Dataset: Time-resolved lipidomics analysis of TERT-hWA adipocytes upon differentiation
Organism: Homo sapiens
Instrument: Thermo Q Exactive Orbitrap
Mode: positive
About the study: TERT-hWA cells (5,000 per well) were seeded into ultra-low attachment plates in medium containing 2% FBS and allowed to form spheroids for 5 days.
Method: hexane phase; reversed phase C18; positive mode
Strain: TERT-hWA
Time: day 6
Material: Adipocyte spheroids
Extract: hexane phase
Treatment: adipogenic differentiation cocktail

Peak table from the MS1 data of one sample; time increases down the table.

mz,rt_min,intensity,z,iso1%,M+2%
325.1997,22.01,4.2e4,-,-,-
959.8825,22.05,6.9e4,-,-,-
442.3035,22.05,6.4e4,-,-,-
562.5211,22.05,5.3e4,-,-,-
257.1001,22.05,4.9e4,-,-,-
869.7584,22.10,2.6e5,1,55,-
951.7798,22.10,2.2e5,1,61,-
351.0998,22.10,1.5e5,-,-,-
283.1517,22.10,6.3e4,-,-,-
271.0334,22.10,6.1e4,-,-,-
335.1751,22.10,5.8e4,-,-,-
513.3720,22.10,4.8e4,-,-,-
961.8210,22.14,1.5e5,1,75,-
422.3270,22.14,8.4e4,-,-,-
267.1208,22.14,6.4e4,-,-,-
262.0507,22.14,5.2e4,-,-,-
431.9180,22.19,8.1e4,-,-,-
694.8330,22.19,7.4e4,-,-,-
686.4406,22.19,6.6e4,-,-,-
391.1079,22.19,6.3e4,-,-,-
394.3016,22.19,5.7e4,-,-,-
285.1314,22.19,5.7e4,-,-,-
265.1426,22.19,4.7e4,-,-,-
480.8416,22.24,1.5e5,-,-,-
548.8292,22.24,1.1e5,-,-,-
641.8388,22.24,9.8e4,-,-,-
684.8041,22.24,9.2e4,-,-,-
942.8503,22.24,7.1e4,-,-,-
709.8263,22.24,7.1e4,-,-,-
631.8101,22.24,5.7e4,-,-,-
385.2357,22.24,5.0e4,-,-,-
832.2419,22.24,4.8e4,-,-,-
588.5530,22.24,4.6e4,-,-,-
363.2528,22.28,1.6e5,-,-,-
306.2428,22.28,1.0e5,-,-,-
363.9302,22.28,8.3e4,-,-,-
264.9287,22.28,8.1e4,-,-,-
286.2381,22.28,7.0e4,-,-,-
422.2904,22.28,6.6e4,-,-,-
267.2322,22.28,6.2e4,-,-,-
326.3423,22.28,5.6e4,-,-,-
674.7756,22.28,5.5e4,-,-,-
837.7721,22.28,5.1e4,-,-,-
369.3835,22.33,2.4e5,-,-,-
658.6527,22.33,2.1e5,1,50,-
314.2693,22.33,1.6e5,-,-,-
433.3321,22.33,1.6e5,-,-,-
982.8803,22.33,1.2e5,1,65,-
468.8158,22.33,9.1e4,-,-,-
344.1049,22.33,8.8e4,-,-,-
420.9688,22.33,8.2e4,-,-,-
538.8007,22.33,7.8e4,-,-,-
429.8445,22.33,6.9e4,-,-,-
369.2995,22.33,6.8e4,-,-,-
563.8224,22.33,6.7e4,-,-,-
499.9056,22.33,6.4e4,3,81,-
689.6945,22.33,6.4e4,-,-,-
754.3385,22.33,6.0e4,-,-,-
263.0819,22.33,6.0e4,-,-,-
283.1905,22.33,5.9e4,-,-,-
291.8719,22.33,5.3e4,-,-,-
480.1582,22.33,5.1e4,-,-,-
459.3031,22.37,2.6e5,-,-,-
257.2268,22.37,2.5e5,-,-,-
447.9048,22.37,2.4e5,-,-,-
287.2736,22.37,2.3e5,-,-,-
259.2424,22.37,2.2e5,-,-,-
562.3666,22.37,1.9e5,1,46,-
273.2580,22.37,1.6e5,-,-,-
490.8701,22.37,1.6e5,-,-,-
515.8925,22.37,1.6e5,-,-,-
679.6281,22.37,1.4e5,-,-,-
274.8817,22.37,1.4e5,-,-,-
313.2894,22.37,1.4e5,-,-,-
301.2889,22.37,1.3e5,-,-,-
1025.9908,22.37,1.3e5,-,-,-
395.3567,22.37,1.3e5,-,-,-
386.1520,22.37,1.2e5,-,-,-
626.8453,22.37,1.0e5,-,-,-
429.4090,22.37,9.5e4,-,-,-
516.4269,22.37,9.1e4,-,-,-
290.2846,22.37,7.0e4,-,-,-
604.7908,22.37,7.0e4,-,-,-
439.8726,22.37,6.5e4,-,-,-
298.2461,22.37,6.3e4,-,-,-
274.1648,22.37,5.8e4,-,-,-
488.3957,22.37,5.8e4,-,-,-
272.2589,22.37,5.6e4,-,-,-
321.2059,22.37,5.5e4,-,-,-
476.4191,22.37,5.2e4,-,-,-
422.8824,22.42,2.4e5,-,-,-
412.8538,22.42,2.0e5,-,-,-
546.8322,22.42,1.9e5,-,-,-
300.2902,22.42,1.6e5,-,-,-
293.1969,22.42,1.4e5,-,-,-
425.3657,22.42,1.4e5,-,-,-
925.7636,22.42,1.3e5,1,60,-
298.3472,22.42,1.0e5,-,-,-
427.8472,22.42,9.6e4,-,-,-
796.7399,22.42,7.6e4,-,-,-
368.4257,22.42,7.0e4,-,-,-
896.8002,22.42,6.0e4,-,-,-
330.3008,22.42,5.2e4,-,-,-
338.3425,22.42,5.2e4,-,-,-
332.3318,22.42,4.8e4,-,-,-
573.8510,22.46,1.2e5,-,-,-
752.7920,22.46,6.7e4,-,-,-
488.9565,22.46,6.3e4,-,-,-
614.8197,22.51,1.5e5,-,-,-
944.8648,22.51,1.2e5,1,66,-
616.8164,22.51,9.8e4,-,-,-
828.8120,22.51,8.4e4,-,-,-
355.2819,22.51,5.9e4,-,-,-
334.8372,22.51,5.2e4,-,-,-
317.1943,22.51,4.7e4,-,-,-
319.2248,22.55,1.6e5,-,-,-
268.2122,22.55,1.4e5,-,-,-
383.3315,22.55,1.2e5,-,-,-
416.3743,22.59,7.8e4,-,-,-
536.8037,22.59,6.6e4,-,-,-
359.2053,22.59,5.7e4,-,-,-
899.7480,22.64,1.8e5,1,53,-
651.8677,22.64,8.4e4,-,-,-
322.1866,22.64,6.8e4,-,-,-
856.7462,22.64,6.4e4,-,-,-
777.8136,22.64,6.0e4,-,-,-
372.0665,22.69,8.5e4,-,-,-
908.7781,22.69,6.4e4,-,-,-
751.5639,22.69,5.3e4,-,-,-
385.1545,22.69,4.7e4,-,-,-
918.8499,22.73,1.4e5,1,56,-
414.1838,22.73,6.4e4,-,-,-
317.1365,22.73,4.2e4,-,-,-
374.0636,22.77,7.2e4,-,-,-
368.4257,22.77,5.6e4,-,-,-
555.4668,22.77,4.4e4,-,-,-
558.8579,22.82,1.2e5,-,-,-
923.8075,22.82,7.1e4,-,-,-
322.2229,22.82,4.5e4,-,-,-
873.7324,22.86,5.8e4,-,-,-
429.3198,22.86,5.1e4,-,-,-
258.1706,22.86,4.7e4,-,-,-
300.2172,22.86,4.4e4,-,-,-
325.2211,22.91,6.3e4,-,-,-
984.8976,22.95,1.5e5,1,67,-
989.8521,22.95,7.6e4,1,70,-
394.3016,22.95,6.7e4,-,-,-
979.8108,22.95,6.6e4,-,-,-
310.9134,22.95,5.0e4,-,-,-
334.8376,22.95,4.8e4,-,-,-
278.2696,22.95,4.6e4,-,-,-
577.5396,23.00,8.1e4,-,-,-
892.8337,23.04,8.1e4,-,-,-
270.9782,23.04,7.4e4,-,-,-
260.1497,23.04,4.4e4,-,-,-
351.0998,23.09,1.4e5,-,-,-
898.7936,23.09,5.8e4,-,-,-
897.7906,23.09,5.0e4,-,-,-
355.2895,23.09,4.7e4,-,-,-
708.5130,23.18,6.7e4,-,-,-
937.8213,23.23,2.4e5,1,66,21
541.4514,23.23,5.4e4,-,-,-
371.8851,23.23,5.1e4,-,-,-
320.2436,23.23,5.1e4,-,-,-
886.7690,23.32,4.8e4,-,-,-
304.3004,23.32,4.3e4,-,-,-
317.1154,23.36,1.6e5,-,-,-
291.8719,23.36,5.0e4,-,-,-
329.2305,23.36,4.1e4,-,-,-
263.6847,23.41,4.5e4,-,-,-
699.7975,23.41,4.4e4,-,-,-
298.2462,23.45,4.3e4,-,-,-
356.3892,23.50,5.5e4,-,-,-
911.8052,23.54,1.9e5,1,66,-
372.1366,23.54,4.8e4,-,-,-
285.9650,23.54,4.6e4,-,-,-
832.2421,23.59,4.3e4,-,-,-
361.8565,23.59,4.1e4,-,-,-
315.1500,23.59,3.9e4,-,-,-
384.3478,23.63,5.4e4,-,-,-
306.9437,23.63,4.1e4,-,-,-
504.8484,23.68,6.1e4,-,-,-
355.2819,23.68,5.0e4,-,-,-
339.1420,23.68,4.7e4,-,-,-
286.2745,23.68,4.5e4,-,-,-
378.2131,23.68,4.1e4,-,-,-
379.2527,23.68,3.9e4,-,-,-
281.2111,23.68,3.9e4,-,-,-
429.3195,23.72,5.5e4,-,-,-
497.8316,23.72,4.7e4,-,-,-
555.1773,23.72,3.9e4,-,-,-
311.2948,23.77,3.6e4,-,-,-
986.9126,23.81,2.3e5,1,67,30
991.8678,23.81,1.2e5,1,70,-
454.2936,23.81,5.3e4,-,-,-
355.2893,23.81,4.7e4,-,-,-
567.8936,23.81,3.9e4,-,-,-
880.8338,23.86,1.9e5,1,57,-
334.1865,23.86,5.0e4,-,-,-
369.1890,23.86,4.1e4,-,-,-
